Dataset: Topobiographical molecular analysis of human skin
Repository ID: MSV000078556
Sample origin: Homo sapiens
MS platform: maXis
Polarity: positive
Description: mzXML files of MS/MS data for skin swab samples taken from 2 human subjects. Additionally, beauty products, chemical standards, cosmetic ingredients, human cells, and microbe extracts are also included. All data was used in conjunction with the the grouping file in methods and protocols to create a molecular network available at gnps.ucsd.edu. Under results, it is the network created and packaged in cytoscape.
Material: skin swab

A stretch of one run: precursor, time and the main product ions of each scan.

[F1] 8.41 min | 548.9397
mzs <- c(115.111, 173.152, 231.194, 269.717, 298.739, 539.913, 540.414, 540.915, 542.391, 542.891)
intensities <- c(11, 28, 17, 15, 13, 100, 52, 15, 34, 16)

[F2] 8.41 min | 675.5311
mzs <- c(95.088, 173.152, 199.175, 241.199, 267.169, 270.713, 307.261, 479.309, 637.579, 656.494)
intensities <- c(100, 94, 53, 53, 64, 55, 98, 64, 68, 83)

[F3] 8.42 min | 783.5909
mzs <- c(115.112, 117.091, 173.152, 231.193, 233.174, 393.298, 413.263, 780.593, 781.097, 781.597)
intensities <- c(12, 6, 17, 6, 6, 6, 6, 84, 100, 68)

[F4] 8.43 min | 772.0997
mzs <- c(115.111, 117.090, 173.153, 231.195, 233.174, 269.717, 289.237, 298.740, 327.759, 385.798)
intensities <- c(37, 32, 100, 65, 42, 38, 24, 37, 25, 29)

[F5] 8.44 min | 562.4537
mzs <- c(173.155, 539.918, 550.878, 553.922, 558.893, 559.392, 559.861, 559.877, 560.362, 560.860)
intensities <- c(57, 32, 51, 55, 36, 100, 76, 45, 90, 38)

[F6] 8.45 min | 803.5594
mzs <- c(108.085, 113.092, 189.012, 233.173, 413.264, 414.264, 622.433, 713.568, 757.563, 799.585)
intensities <- c(9, 10, 11, 15, 100, 26, 9, 10, 12, 10)

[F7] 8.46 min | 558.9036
mzs <- c(173.154, 191.024, 233.178, 281.179, 289.241, 305.089, 550.376, 550.877, 551.377, 553.929)
intensities <- c(47, 16, 16, 27, 33, 18, 100, 55, 44, 54)

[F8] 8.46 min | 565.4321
mzs <- c(173.154, 231.193, 233.172, 553.921, 554.430, 562.371, 562.439, 562.872, 562.942, 563.444)
intensities <- c(25, 28, 35, 28, 43, 25, 79, 29, 100, 33)

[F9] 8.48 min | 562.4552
mzs <- c(173.153, 231.192, 550.877, 553.926, 554.425, 558.888, 559.388, 559.883, 560.366, 560.859)
intensities <- c(23, 22, 26, 50, 42, 69, 100, 31, 46, 45)

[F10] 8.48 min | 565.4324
mzs <- c(173.154, 233.173, 553.924, 554.426, 561.865, 562.372, 562.441, 562.869, 562.941, 563.445)
intensities <- c(36, 22, 20, 28, 26, 37, 77, 24, 100, 69)

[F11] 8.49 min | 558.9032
mzs <- c(115.111, 117.090, 173.154, 231.194, 307.104, 550.375, 550.878, 551.380, 553.930, 555.388)
intensities <- c(19, 15, 23, 32, 19, 100, 62, 36, 22, 20)

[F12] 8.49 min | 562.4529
mzs <- c(173.154, 307.101, 551.884, 553.926, 554.433, 558.885, 559.387, 559.885, 560.356, 560.861)
intensities <- c(61, 41, 45, 100, 45, 68, 85, 84, 75, 61)

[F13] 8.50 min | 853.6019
mzs <- c(115.112, 117.091, 173.153, 231.196, 233.172, 289.239, 523.380, 850.631, 851.133, 851.633)
intensities <- c(25, 53, 100, 58, 45, 47, 25, 28, 24, 23)

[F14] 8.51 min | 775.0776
mzs <- c(115.112, 173.153, 231.195, 233.175, 269.720, 298.738, 327.761, 772.080, 772.583, 773.084)
intensities <- c(22, 50, 24, 16, 17, 12, 12, 100, 93, 32)

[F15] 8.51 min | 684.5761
mzs <- c(221.135, 243.170, 270.243, 303.893, 320.725, 323.236, 380.285, 667.534, 668.542, 669.529)
intensities <- c(83, 33, 36, 35, 36, 36, 33, 100, 84, 36)

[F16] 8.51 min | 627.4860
mzs <- c(157.122, 233.169, 466.357, 553.389, 553.883, 618.959, 619.469, 619.954, 621.930, 625.448)
intensities <- c(68, 34, 29, 37, 33, 100, 33, 42, 33, 34)

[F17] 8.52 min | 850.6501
mzs <- c(115.111, 117.090, 173.153, 175.132, 231.196, 233.174, 289.236, 291.217, 347.280, 848.640)
intensities <- c(27, 24, 87, 29, 100, 50, 38, 19, 23, 23)

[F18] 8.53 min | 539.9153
mzs <- c(115.111, 117.091, 173.153, 214.156, 231.195, 233.175, 243.176, 269.718, 298.740, 539.913)
intensities <- c(39, 21, 100, 23, 44, 26, 22, 47, 27, 83)

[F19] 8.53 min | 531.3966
mzs <- c(115.111, 117.090, 173.153, 175.132, 231.196, 232.187, 233.173, 234.177, 291.217, 349.257)
intensities <- c(42, 53, 100, 74, 29, 20, 57, 23, 46, 33)

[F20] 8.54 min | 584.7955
mzs <- c(115.112, 173.153, 214.153, 269.720, 578.774, 579.109, 579.444, 580.426, 580.760, 581.094)
intensities <- c(32, 70, 33, 34, 57, 70, 38, 100, 78, 45)

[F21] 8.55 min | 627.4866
mzs <- c(115.077, 117.091, 157.122, 173.152, 233.174, 348.768, 618.963, 619.464, 624.940, 625.463)
intensities <- c(37, 22, 50, 25, 25, 31, 100, 89, 24, 29)

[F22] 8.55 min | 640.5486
mzs <- c(233.175, 283.177, 339.292, 341.340, 371.230, 471.015, 604.542, 623.505, 624.507, 638.469)
intensities <- c(28, 24, 28, 18, 17, 18, 27, 100, 31, 19)

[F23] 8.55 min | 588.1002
mzs <- c(214.156, 243.177, 272.193, 579.111, 580.424, 580.759, 581.093, 584.780, 586.100, 586.435)
intensities <- c(14, 19, 13, 22, 43, 44, 25, 14, 95, 100)

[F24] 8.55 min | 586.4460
mzs <- c(173.153, 233.175, 578.775, 579.109, 579.440, 580.424, 580.760, 581.096, 581.428, 584.450)
intensities <- c(80, 45, 77, 83, 45, 100, 93, 57, 46, 71)

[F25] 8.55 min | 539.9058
mzs <- c(115.112, 117.092, 173.153, 175.133, 214.156, 231.195, 233.176, 243.174, 269.718, 539.912)
intensities <- c(45, 29, 61, 21, 25, 46, 20, 21, 46, 100)

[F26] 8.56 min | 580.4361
mzs <- c(115.110, 117.089, 173.153, 233.173, 269.721, 327.759, 569.434, 577.449, 577.946, 578.770)
intensities <- c(30, 54, 100, 49, 37, 36, 38, 54, 62, 76)

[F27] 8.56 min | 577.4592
mzs <- c(115.111, 117.091, 173.153, 175.133, 231.196, 233.174, 269.719, 298.739, 568.933, 569.435)
intensities <- c(37, 49, 85, 31, 40, 55, 43, 34, 100, 80)

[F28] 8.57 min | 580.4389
mzs <- c(117.090, 173.152, 175.132, 233.175, 269.718, 569.434, 577.448, 577.948, 578.449, 578.773)
intensities <- c(57, 65, 29, 56, 32, 38, 72, 100, 29, 52)

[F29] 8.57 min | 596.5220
mzs <- c(133.088, 173.153, 327.198, 341.344, 342.337, 385.367, 579.484, 579.562, 580.483, 581.477)
intensities <- c(37, 12, 29, 18, 13, 20, 100, 15, 50, 14)

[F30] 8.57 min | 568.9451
mzs <- c(115.110, 117.091, 173.153, 175.131, 233.175, 243.176, 269.719, 291.218, 298.738, 349.259)
intensities <- c(45, 85, 61, 46, 100, 38, 43, 41, 36, 41)

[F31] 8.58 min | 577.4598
mzs <- c(115.111, 117.091, 173.154, 231.195, 233.175, 269.719, 298.740, 568.933, 569.433, 569.937)
intensities <- c(25, 27, 65, 21, 22, 30, 23, 100, 62, 24)

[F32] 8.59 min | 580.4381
mzs <- c(115.111, 117.091, 173.153, 231.195, 568.934, 569.437, 577.449, 577.948, 578.451, 578.773)
intensities <- c(24, 21, 52, 26, 47, 36, 77, 100, 45, 24)

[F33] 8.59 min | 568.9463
mzs <- c(115.111, 117.090, 173.154, 175.132, 231.195, 233.172, 269.718, 289.237, 291.216, 298.740)
intensities <- c(35, 67, 100, 59, 60, 65, 80, 32, 43, 38)

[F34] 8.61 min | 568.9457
mzs <- c(115.112, 117.091, 173.153, 175.132, 231.195, 233.175, 269.718, 289.237, 298.737, 327.760)
intensities <- c(45, 42, 100, 34, 67, 56, 63, 34, 35, 20)

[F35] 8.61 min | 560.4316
mzs <- c(115.111, 117.091, 173.153, 175.132, 231.194, 233.173, 291.218, 349.258, 407.302, 558.436)
intensities <- c(43, 42, 100, 60, 54, 45, 35, 21, 19, 19)

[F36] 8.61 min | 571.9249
mzs <- c(115.111, 117.091, 173.153, 175.132, 231.195, 233.175, 269.718, 568.934, 569.436, 569.935)
intensities <- c(43, 30, 100, 21, 43, 43, 40, 83, 76, 45)

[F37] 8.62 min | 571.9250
mzs <- c(115.111, 117.091, 173.153, 214.155, 231.195, 233.174, 269.719, 568.933, 569.435, 569.937)
intensities <- c(34, 24, 100, 22, 37, 26, 23, 38, 47, 22)

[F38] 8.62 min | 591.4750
mzs <- c(582.945, 583.451, 587.753, 587.910, 588.088, 588.418, 588.745, 588.908, 589.406, 589.737)
intensities <- c(40, 48, 48, 39, 68, 82, 42, 40, 100, 79)

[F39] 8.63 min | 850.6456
mzs <- c(115.111, 117.091, 173.153, 175.132, 231.194, 233.175, 289.237, 347.278, 349.256, 405.321)
intensities <- c(46, 48, 100, 32, 67, 16, 30, 31, 16, 18)

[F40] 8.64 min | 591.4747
mzs <- c(115.111, 173.154, 582.949, 583.458, 587.912, 588.415, 588.758, 588.912, 589.408, 589.736)
intensities <- c(58, 47, 59, 49, 51, 91, 42, 72, 100, 55)

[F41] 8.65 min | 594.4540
mzs <- c(569.436, 582.952, 583.452, 590.886, 591.394, 591.461, 591.891, 591.964, 592.404, 592.466)
intensities <- c(13, 14, 11, 12, 16, 100, 11, 89, 15, 38)

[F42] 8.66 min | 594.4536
mzs <- c(173.152, 568.931, 582.947, 583.453, 590.888, 591.390, 591.462, 591.965, 592.394, 592.464)
intensities <- c(16, 15, 33, 13, 19, 18, 77, 100, 14, 61)

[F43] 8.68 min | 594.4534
mzs <- c(117.088, 173.154, 568.930, 569.444, 582.950, 590.888, 591.391, 591.462, 591.963, 592.466)
intensities <- c(8, 8, 8, 8, 14, 18, 21, 77, 100, 34)

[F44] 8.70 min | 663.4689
mzs <- c(185.133, 251.045, 327.075, 383.141, 582.905, 583.407, 607.389, 608.395, 661.449, 661.541)
intensities <- c(26, 27, 100, 69, 26, 26, 51, 40, 28, 30)

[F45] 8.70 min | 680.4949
mzs <- c(251.046, 327.077, 383.139, 439.202, 440.205, 495.262, 496.267, 663.453, 664.454, 677.534)
intensities <- c(16, 23, 34, 39, 17, 26, 12, 100, 39, 19)

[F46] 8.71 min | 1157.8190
mzs <- c(114.856, 582.403, 582.923, 785.542, 785.593, 786.053, 798.552, 873.635, 1130.419, 1155.368)
intensities <- c(76, 68, 100, 88, 76, 76, 80, 84, 80, 80)

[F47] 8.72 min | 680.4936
mzs <- c(327.078, 383.140, 384.146, 439.201, 440.205, 495.267, 607.391, 663.453, 664.458, 665.461)
intensities <- c(31, 37, 15, 28, 13, 18, 12, 100, 37, 16)

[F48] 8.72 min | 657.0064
mzs <- c(157.123, 339.283, 582.399, 582.907, 601.516, 603.537, 619.531, 647.983, 654.461, 656.998)
intensities <- c(21, 18, 24, 19, 19, 16, 23, 34, 19, 100)

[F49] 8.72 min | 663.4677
mzs <- c(251.048, 327.077, 328.083, 383.139, 384.143, 439.205, 582.411, 582.894, 607.390, 608.387)
intensities <- c(34, 66, 29, 100, 41, 58, 42, 28, 44, 30)

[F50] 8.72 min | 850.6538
mzs <- c(115.111, 117.090, 173.154, 175.133, 231.194, 233.174, 289.236, 291.216, 347.276, 786.049)
intensities <- c(35, 54, 100, 33, 87, 23, 67, 24, 32, 28)

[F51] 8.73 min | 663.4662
mzs <- c(327.077, 383.141, 384.143, 439.203, 440.208, 551.322, 607.393, 608.395, 661.451, 661.952)
intensities <- c(100, 70, 24, 54, 20, 40, 65, 35, 24, 24)

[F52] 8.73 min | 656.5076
mzs <- c(157.122, 233.169, 356.353, 377.784, 582.383, 583.416, 647.984, 648.485, 649.826, 654.599)
intensities <- c(78, 40, 32, 34, 29, 33, 100, 67, 29, 35)

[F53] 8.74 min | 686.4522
mzs <- c(118.981, 121.077, 173.144, 185.133, 204.152, 273.199, 293.166, 385.141, 590.421, 665.473)
intensities <- c(67, 76, 73, 70, 73, 88, 76, 73, 85, 100)

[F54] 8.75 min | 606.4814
mzs <- c(115.112, 117.093, 159.137, 173.153, 231.193, 269.716, 597.958, 598.453, 598.960, 600.436)
intensities <- c(24, 31, 16, 53, 23, 18, 100, 87, 41, 32)

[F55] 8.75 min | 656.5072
mzs <- c(115.076, 157.122, 175.132, 231.193, 233.176, 647.977, 648.487, 651.460, 654.466, 654.593)
intensities <- c(43, 68, 39, 41, 45, 53, 46, 51, 59, 100)

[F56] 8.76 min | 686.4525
mzs <- c(117.087, 233.176, 243.176, 269.713, 329.082, 434.314, 442.214, 497.272, 665.440, 666.459)
intensities <- c(89, 83, 80, 100, 63, 59, 59, 59, 74, 80)

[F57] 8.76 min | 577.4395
mzs <- c(115.111, 117.090, 173.153, 231.196, 233.174, 568.934, 569.436, 569.937, 571.411, 577.447)
intensities <- c(12, 10, 25, 10, 12, 57, 37, 12, 13, 100)

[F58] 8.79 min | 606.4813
mzs <- c(115.111, 117.091, 173.153, 175.132, 231.196, 269.719, 597.955, 598.456, 598.958, 600.433)
intensities <- c(20, 22, 48, 14, 15, 21, 100, 60, 18, 15)

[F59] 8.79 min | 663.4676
mzs <- c(251.047, 327.076, 328.085, 383.140, 384.146, 439.204, 440.206, 607.391, 608.391, 661.462)
intensities <- c(41, 100, 27, 82, 21, 39, 19, 55, 33, 26)

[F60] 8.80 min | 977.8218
mzs <- c(111.116, 339.253, 339.288, 379.288, 604.532, 661.536, 663.544, 677.528, 678.538, 679.538)
intensities <- c(23, 66, 35, 42, 20, 36, 22, 100, 70, 21)

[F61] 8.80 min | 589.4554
mzs <- c(115.112, 117.090, 173.154, 175.132, 231.195, 233.175, 586.100, 586.436, 586.769, 587.751)
intensities <- c(38, 28, 57, 33, 28, 40, 59, 56, 60, 100)

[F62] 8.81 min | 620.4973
mzs <- c(115.113, 173.151, 231.198, 608.922, 611.973, 616.934, 617.429, 617.803, 617.928, 618.438)
intensities <- c(50, 46, 50, 45, 62, 77, 100, 45, 71, 49)

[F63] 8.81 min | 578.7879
mzs <- c(115.112, 117.091, 173.153, 233.173, 269.718, 298.739, 568.933, 569.433, 569.937, 571.411)
intensities <- c(30, 33, 78, 45, 47, 47, 100, 55, 31, 38)

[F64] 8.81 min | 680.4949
mzs <- c(327.076, 383.139, 384.143, 439.203, 440.205, 495.267, 607.388, 663.452, 664.454, 665.457)
intensities <- c(30, 33, 10, 43, 15, 17, 9, 100, 32, 14)

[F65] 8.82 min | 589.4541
mzs <- c(115.112, 117.090, 173.153, 175.132, 231.195, 233.175, 586.101, 586.438, 586.771, 587.753)
intensities <- c(36, 26, 100, 31, 30, 37, 31, 41, 33, 62)

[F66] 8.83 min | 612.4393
mzs <- c(173.153, 214.155, 243.176, 600.430, 600.935, 601.434, 608.946, 609.448, 609.950, 610.451)
intensities <- c(7, 4, 7, 7, 8, 6, 78, 100, 60, 19)

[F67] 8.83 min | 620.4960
mzs <- c(115.111, 173.155, 175.131, 608.422, 611.971, 612.472, 616.930, 617.432, 617.933, 618.429)
intensities <- c(23, 46, 23, 33, 54, 47, 97, 69, 100, 61)

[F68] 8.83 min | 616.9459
mzs <- c(115.109, 173.154, 231.195, 291.214, 608.421, 608.924, 609.418, 609.927, 611.972, 613.430)
intensities <- c(49, 92, 45, 41, 97, 100, 45, 48, 71, 97)

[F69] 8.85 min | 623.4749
mzs <- c(117.092, 173.153, 231.197, 611.968, 619.915, 620.417, 620.485, 620.914, 620.984, 621.486)
intensities <- c(8, 8, 10, 14, 12, 8, 91, 11, 100, 51)

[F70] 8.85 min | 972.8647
mzs <- c(603.537, 604.528, 619.528, 620.530, 677.531, 937.811, 938.812, 955.819, 956.824, 957.818)
intensities <- c(77, 46, 100, 58, 95, 47, 71, 67, 90, 45)

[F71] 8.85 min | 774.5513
mzs <- c(115.112, 117.091, 173.153, 175.132, 214.155, 231.195, 233.175, 243.177, 269.718, 289.237)
intensities <- c(34, 26, 100, 19, 26, 45, 28, 23, 20, 16)

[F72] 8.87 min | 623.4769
mzs <- c(117.092, 173.152, 233.174, 598.451, 611.970, 619.913, 620.413, 620.484, 620.985, 621.488)
intensities <- c(6, 14, 8, 6, 10, 13, 7, 88, 100, 62)

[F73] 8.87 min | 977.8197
mzs <- c(109.103, 265.250, 323.252, 328.757, 339.252, 620.532, 661.528, 677.530, 678.533, 956.822)
intensities <- c(29, 24, 37, 30, 59, 56, 35, 100, 78, 26)

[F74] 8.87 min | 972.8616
mzs <- c(95.084, 603.530, 619.529, 677.531, 873.113, 883.764, 937.806, 938.816, 955.816, 956.831)
intensities <- c(40, 91, 100, 44, 44, 53, 57, 57, 79, 65)

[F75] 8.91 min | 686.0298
mzs <- c(157.121, 215.166, 611.422, 611.928, 612.424, 676.988, 682.972, 683.373, 683.495, 684.498)
intensities <- c(42, 40, 100, 65, 40, 34, 50, 38, 62, 74)

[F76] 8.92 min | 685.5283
mzs <- c(117.089, 157.122, 611.421, 611.921, 612.935, 677.502, 679.469, 682.971, 683.484, 683.983)
intensities <- c(41, 34, 100, 39, 35, 42, 51, 34, 50, 37)

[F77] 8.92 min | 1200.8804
mzs <- c(174.163, 582.472, 611.923, 872.610, 949.095, 1123.039, 1135.271, 1195.902, 1196.907, 1197.897)
intensities <- c(12, 11, 11, 11, 14, 12, 12, 35, 100, 26)

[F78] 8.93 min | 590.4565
mzs <- c(115.112, 117.091, 173.153, 175.132, 231.195, 233.175, 349.259, 587.753, 588.089, 588.421)
intensities <- c(49, 33, 100, 43, 38, 55, 25, 68, 58, 34)

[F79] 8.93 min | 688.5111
mzs <- c(115.075, 157.123, 611.418, 611.926, 677.001, 677.501, 685.433, 685.513, 686.016, 686.521)
intensities <- c(10, 21, 22, 12, 10, 20, 13, 85, 100, 63)

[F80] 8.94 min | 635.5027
mzs <- c(115.110, 173.151, 231.194, 233.176, 269.719, 298.739, 626.976, 627.480, 627.978, 633.476)
intensities <- c(26, 29, 25, 31, 28, 24, 100, 39, 36, 24)

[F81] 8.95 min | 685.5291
mzs <- c(117.089, 157.123, 611.419, 676.999, 677.512, 682.830, 682.866, 682.989, 683.171, 683.488)
intensities <- c(34, 72, 42, 42, 76, 35, 34, 40, 35, 100)

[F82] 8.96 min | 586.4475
mzs <- c(115.111, 173.154, 233.175, 269.719, 578.772, 579.106, 580.424, 580.759, 581.092, 584.449)
intensities <- c(64, 82, 59, 60, 45, 45, 68, 100, 47, 40)

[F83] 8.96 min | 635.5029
mzs <- c(115.110, 117.090, 173.155, 175.134, 231.194, 233.176, 626.977, 627.475, 627.977, 628.483)
intensities <- c(50, 38, 92, 24, 41, 31, 100, 83, 47, 23)

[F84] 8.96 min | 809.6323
mzs <- c(115.112, 117.090, 157.125, 173.153, 175.133, 231.195, 233.175, 430.284, 801.607, 803.591)
intensities <- c(87, 100, 18, 100, 60, 41, 54, 22, 20, 26)

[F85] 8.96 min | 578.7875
mzs <- c(115.111, 117.091, 173.153, 175.132, 231.195, 233.175, 269.719, 291.215, 298.741, 347.279)
intensities <- c(54, 51, 100, 33, 30, 85, 55, 31, 30, 27)

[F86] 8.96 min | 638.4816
mzs <- c(115.111, 173.152, 231.194, 626.976, 627.478, 627.980, 629.955, 635.488, 635.991, 636.491)
intensities <- c(13, 13, 7, 26, 16, 6, 8, 75, 100, 47)

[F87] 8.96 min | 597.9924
mzs <- c(115.112, 117.091, 173.153, 175.131, 231.195, 233.173, 243.176, 269.719, 272.197, 298.740)
intensities <- c(49, 32, 100, 28, 58, 34, 37, 51, 30, 44)

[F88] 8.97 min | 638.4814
mzs <- c(115.112, 117.091, 173.152, 626.976, 627.476, 627.978, 629.454, 635.489, 635.991, 636.490)
intensities <- c(10, 9, 15, 17, 16, 8, 9, 100, 96, 41)

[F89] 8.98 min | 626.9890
mzs <- c(117.090, 173.153, 231.196, 233.174, 269.718, 270.227, 356.782, 623.471, 624.793, 625.129)
intensities <- c(39, 100, 67, 40, 33, 33, 27, 36, 53, 62)

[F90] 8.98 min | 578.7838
mzs <- c(115.111, 117.091, 173.152, 175.132, 231.193, 233.173, 269.721, 270.221, 298.741, 301.214)
intensities <- c(40, 37, 100, 46, 32, 52, 54, 39, 35, 36)

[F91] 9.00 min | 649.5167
mzs <- c(115.112, 173.152, 233.178, 337.102, 338.218, 641.986, 645.953, 646.457, 646.952, 647.963)
intensities <- c(27, 15, 20, 18, 16, 16, 79, 100, 52, 19)

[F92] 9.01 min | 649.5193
mzs <- c(115.112, 173.152, 269.726, 640.990, 641.492, 645.952, 646.456, 646.956, 647.457, 647.945)
intensities <- c(16, 24, 13, 34, 15, 77, 100, 78, 36, 14)

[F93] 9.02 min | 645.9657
mzs <- c(115.112, 173.153, 637.441, 638.445, 640.950, 640.990, 641.495, 641.950, 642.453, 642.944)
intensities <- c(80, 70, 69, 52, 60, 66, 46, 63, 100, 61)

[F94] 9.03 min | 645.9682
mzs <- c(115.113, 117.090, 173.152, 231.193, 637.440, 637.939, 638.449, 640.989, 641.952, 642.453)
intensities <- c(30, 42, 54, 44, 73, 39, 49, 36, 100, 82)

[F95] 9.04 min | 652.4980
mzs <- c(115.111, 173.155, 627.483, 640.993, 641.490, 648.934, 649.434, 649.504, 650.006, 650.509)
intensities <- c(7, 7, 8, 7, 6, 13, 14, 97, 100, 42)

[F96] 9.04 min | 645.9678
mzs <- c(115.112, 173.153, 233.174, 637.440, 637.937, 638.441, 640.987, 641.949, 642.449, 642.956)
intensities <- c(66, 97, 33, 63, 34, 37, 49, 84, 100, 41)

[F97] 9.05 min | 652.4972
mzs <- c(115.110, 173.154, 640.987, 641.496, 648.934, 649.432, 649.505, 649.937, 650.008, 650.507)
intensities <- c(5, 6, 6, 6, 16, 10, 100, 6, 85, 43)

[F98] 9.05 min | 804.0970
mzs <- c(115.111, 117.092, 173.153, 231.194, 233.176, 298.739, 328.262, 801.099, 801.604, 802.104)
intensities <- c(21, 18, 52, 27, 26, 12, 12, 66, 100, 45)

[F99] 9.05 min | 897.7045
mzs <- c(115.114, 117.091, 173.155, 174.158, 175.129, 639.945, 640.934, 815.066, 816.066, 873.114)
intensities <- c(57, 78, 100, 47, 64, 59, 92, 70, 61, 84)

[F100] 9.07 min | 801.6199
mzs <- c(115.111, 117.092, 173.153, 175.133, 231.196, 233.175, 269.719, 289.236, 298.742, 640.444)
intensities <- c(56, 47, 100, 30, 50, 41, 27, 34, 34, 33)

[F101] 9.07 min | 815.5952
mzs <- c(115.111, 173.152, 231.195, 232.194, 640.441, 811.622, 812.091, 812.594, 813.095, 813.596)
intensities <- c(4, 4, 4, 3, 4, 3, 83, 100, 70, 30)

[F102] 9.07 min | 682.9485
mzs <- c(622.894, 640.444, 640.558, 640.943, 641.449, 641.953, 648.432, 657.413, 680.994, 681.184)
intensities <- c(9, 92, 10, 100, 26, 10, 12, 13, 13, 16)

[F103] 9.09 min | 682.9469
mzs <- c(640.443, 640.946, 641.444, 641.946, 656.425, 657.421, 657.913, 658.417, 658.913, 681.006)
intensities <- c(97, 100, 24, 24, 19, 20, 18, 11, 11, 11)

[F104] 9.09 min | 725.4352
mzs <- c(175.131, 505.331, 640.442, 640.945, 641.454, 641.947, 722.189, 722.526, 722.855, 723.845)
intensities <- c(16, 14, 100, 69, 52, 25, 23, 44, 29, 23)

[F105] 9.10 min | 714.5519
mzs <- c(175.130, 233.174, 380.293, 635.983, 640.445, 640.944, 641.452, 711.913, 712.507, 712.992)
intensities <- c(37, 39, 30, 28, 83, 100, 36, 43, 58, 42)

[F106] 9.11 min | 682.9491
mzs <- c(173.154, 189.005, 623.408, 640.443, 640.944, 641.444, 657.418, 657.926, 680.547, 681.008)
intensities <- c(10, 10, 9, 100, 71, 26, 17, 11, 12, 11)

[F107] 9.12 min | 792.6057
mzs <- c(115.109, 117.089, 173.153, 175.132, 231.195, 233.173, 289.238, 347.281, 640.450, 791.058)
intensities <- c(38, 21, 100, 31, 71, 40, 18, 20, 31, 24)

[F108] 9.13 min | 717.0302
mzs <- c(115.075, 117.090, 233.174, 637.967, 640.444, 640.949, 714.537, 714.867, 715.039, 715.199)
intensities <- c(19, 26, 21, 15, 54, 30, 100, 23, 93, 18)

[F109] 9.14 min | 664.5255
mzs <- c(115.111, 117.091, 173.154, 447.290, 655.996, 656.495, 656.996, 657.145, 662.504, 662.826)
intensities <- c(45, 46, 97, 33, 100, 64, 34, 42, 46, 38)

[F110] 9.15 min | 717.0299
mzs <- c(117.091, 157.122, 175.130, 233.173, 640.444, 640.939, 714.536, 714.859, 715.035, 715.198)
intensities <- c(37, 31, 25, 24, 26, 22, 100, 30, 62, 26)

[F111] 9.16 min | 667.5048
mzs <- c(117.090, 173.151, 231.196, 233.173, 655.997, 656.496, 656.994, 664.510, 665.011, 665.513)
intensities <- c(8, 12, 6, 5, 7, 13, 5, 100, 74, 29)

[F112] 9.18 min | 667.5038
mzs <- c(115.111, 117.091, 173.153, 175.131, 231.193, 655.998, 656.497, 664.510, 665.012, 665.513)
intensities <- c(8, 5, 11, 4, 7, 9, 12, 98, 100, 43)

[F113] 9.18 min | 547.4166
mzs <- c(173.152, 214.154, 233.175, 269.718, 540.078, 541.731, 542.066, 543.381, 543.717, 544.055)
intensities <- c(100, 51, 49, 78, 46, 87, 94, 70, 46, 48)

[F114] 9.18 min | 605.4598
mzs <- c(117.091, 173.152, 243.173, 597.953, 598.115, 598.455, 598.787, 599.768, 600.441, 603.797)
intensities <- c(63, 53, 47, 52, 68, 100, 87, 58, 56, 85)

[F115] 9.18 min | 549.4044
mzs <- c(214.154, 231.194, 233.174, 243.177, 541.735, 542.065, 542.395, 543.379, 547.408, 547.738)
intensities <- c(77, 64, 49, 61, 75, 89, 76, 47, 100, 80)

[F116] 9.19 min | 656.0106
mzs <- c(117.090, 173.153, 174.156, 231.196, 233.174, 243.178, 269.719, 270.221, 298.742, 327.758)
intensities <- c(33, 100, 31, 48, 49, 38, 68, 28, 34, 41)

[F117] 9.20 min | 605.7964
mzs <- c(115.112, 173.153, 597.955, 598.126, 598.454, 598.787, 600.108, 600.443, 603.799, 604.129)
intensities <- c(43, 73, 36, 73, 100, 57, 75, 61, 63, 98)

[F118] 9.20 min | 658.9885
mzs <- c(115.111, 117.091, 173.153, 175.132, 231.194, 233.174, 269.718, 655.996, 656.499, 656.999)
intensities <- c(43, 27, 66, 21, 48, 34, 27, 100, 99, 67)
